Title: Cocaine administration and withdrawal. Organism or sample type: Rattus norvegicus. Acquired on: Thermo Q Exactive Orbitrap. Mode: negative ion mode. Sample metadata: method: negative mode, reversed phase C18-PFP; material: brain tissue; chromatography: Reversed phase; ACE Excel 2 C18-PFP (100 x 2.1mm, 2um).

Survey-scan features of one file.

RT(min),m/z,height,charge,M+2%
5.74,575.8,2.4e4,-,-
5.74,536.5,2.3e4,-,-
5.74,961.3,1.8e4,-,-
5.74,675.8,1.8e4,-,-
5.74,731.8,1.5e4,-,-
5.74,596.7,1.3e4,-,-
5.74,630.3,1.2e4,-,-
5.74,339.5,1.1e4,-,-
5.74,159.1,7.5e3,-,-
5.74,203.2,6.9e3,-,-
5.74,628.7,2.8e4,-,-
5.74,508.5,2.2e4,-,-
5.74,637.3,1.8e4,-,-
5.74,566.7,1.6e4,-,-
5.74,643.2,1.4e4,-,-
5.74,300.3,1.4e4,-,-
5.74,655.4,1.3e4,-,-
5.74,545.1,1.3e4,-,-
5.74,648.8,1.0e4,-,-
5.74,371.2,8.5e3,-,-
5.74,681.4,8.4e3,-,-
5.74,803.1,7.4e3,-,-
5.75,694.7,3.9e4,-,-
5.75,349.1,2.1e4,-,-
5.75,789.6,2.0e4,-,-
5.75,373.3,1.6e4,-,-
5.75,668.3,1.4e4,-,-
5.75,519.5,1.4e4,-,-
5.75,621.8,8.9e3,-,-
5.75,614.9,8.0e3,-,-
5.75,728.7,6.7e3,-,-
5.76,562.8,2.5e4,-,-
5.76,733.2,2.2e4,-,-
5.76,457.4,2.2e4,-,-
5.76,657.9,1.5e4,-,-
5.76,502.5,1.3e4,-,-
5.76,275.3,1.3e4,-,-
5.76,707.7,1.1e4,-,-
5.76,523.4,1.0e4,-,-
5.76,571.7,7.2e3,-,-
